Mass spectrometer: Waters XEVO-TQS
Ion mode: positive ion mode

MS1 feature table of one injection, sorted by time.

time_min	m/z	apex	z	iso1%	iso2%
7.43	673.431	7.7e7	-	-	-
7.43	717.093	7.5e7	-	-	-
7.43	673.495	7.4e7	-	-	-
7.43	717.477	7.3e7	-	-	-
7.43	717.413	7.3e7	-	-	-
7.43	717.349	7.3e7	-	-	-
7.43	673.559	7.1e7	-	-	-
7.43	715.940	6.7e7	-	-	-
7.43	671.895	6.2e7	-	-	-
7.46	628.809	1.1e8	-	-	-
7.46	628.873	9.1e7	-	-	-
7.46	628.937	8.9e7	-	-	-
7.46	627.913	8.9e7	-	-	-
7.46	629.002	8.0e7	-	-	-
7.46	629.129	7.6e7	-	-	-
7.46	629.066	7.6e7	-	-	-
7.46	629.194	7.1e7	-	-	-
7.46	629.258	6.9e7	-	-	-
7.49	584.827	1.1e8	-	-	-
7.49	584.955	9.4e7	-	-	-
7.49	585.019	9.4e7	-	-	-
7.49	585.339	8.9e7	-	-	-
7.49	585.403	8.7e7	-	-	-
7.49	585.083	8.7e7	-	-	-
7.49	585.275	8.6e7	-	-	-
7.49	585.147	8.5e7	-	-	-
7.49	585.531	8.1e7	-	-	-
7.49	585.211	8.0e7	-	-	-
7.49	585.467	7.7e7	-	-	-
7.49	585.595	7.5e7	-	-	-
7.49	583.867	6.9e7	-	-	-
7.49	585.659	6.3e7	-	-	-
7.53	540.844	1.1e8	-	-	-
7.53	540.908	9.7e7	-	-	-
7.53	541.036	9.2e7	-	-	-
7.53	541.100	9.2e7	-	-	-
7.53	540.972	8.4e7	-	-	-
7.53	541.164	8.4e7	-	-	-
7.53	541.549	8.4e7	-	-	-
7.53	541.356	8.3e7	-	-	-
7.53	541.293	8.0e7	-	-	-
7.53	541.420	8.0e7	-	-	-
7.53	541.485	7.8e7	-	-	-
7.53	541.228	7.4e7	-	-	-
7.56	496.797	9.8e7	-	-	-
7.56	774.325	8.9e7	-	-	-
7.56	774.389	8.7e7	-	-	-
7.56	774.453	8.5e7	-	-	-
7.56	495.836	8.1e7	-	-	-
7.56	774.517	8.1e7	-	-	-
7.56	774.581	8.0e7	-	-	-
7.56	774.645	7.4e7	-	-	-
7.56	497.309	6.9e7	-	-	-
7.60	730.536	1.0e8	-	-	-
7.60	730.280	1.0e8	-	-	-
7.60	730.344	1.0e8	-	-	-
7.60	730.216	1.0e8	-	-	-
7.60	730.408	1.0e8	-	-	-
7.60	730.600	9.6e7	-	-	-
7.60	730.665	9.3e7	-	-	-
7.60	730.152	8.9e7	-	-	-
7.60	496.861	8.3e7	-	-	-
7.60	730.792	6.8e7	-	-	-
7.63	686.171	1.1e8	-	-	-
7.63	686.683	1.1e8	-	-	-
7.63	452.236	9.9e7	-	-	-
7.63	686.747	9.5e7	-	-	-
7.63	452.300	9.4e7	-	-	-
7.63	686.043	9.4e7	-	-	-
7.63	686.107	9.3e7	-	-	-
7.63	452.428	9.1e7	-	-	-
7.63	452.172	9.0e7	-	-	-
7.63	452.364	9.0e7	-	-	-
7.63	452.108	8.9e7	-	-	-
7.63	452.044	8.7e7	-	-	-
7.63	435.397	7.8e7	-	-	-
7.63	452.492	7.7e7	-	-	-
7.63	685.979	7.5e7	-	-	-
7.63	435.333	7.5e7	-	-	-
7.63	435.269	7.4e7	-	-	-
7.63	435.205	7.4e7	-	-	-
7.63	435.525	6.6e7	-	-	-
7.63	435.013	6.6e7	-	-	-
7.66	642.062	1.1e8	-	-	-
7.66	641.998	1.1e8	-	-	-
7.66	642.766	9.8e7	-	-	-
7.66	642.830	9.1e7	-	-	-
7.66	642.894	7.4e7	-	-	-
7.66	391.091	6.8e7	-	-	-
7.66	391.284	6.6e7	-	-	-
7.66	643.214	6.4e7	-	-	-
7.66	391.412	6.2e7	-	-	-
7.66	643.022	6.2e7	-	-	-
7.66	391.476	5.8e7	-	-	-
7.66	570.102	4.4e7	-	-	-
7.70	597.952	1.0e8	-	-	-
7.70	598.720	1.0e8	-	-	-
7.70	598.784	8.7e7	-	-	-
7.70	391.027	7.3e7	-	-	-
7.70	391.348	7.1e7	-	-	-
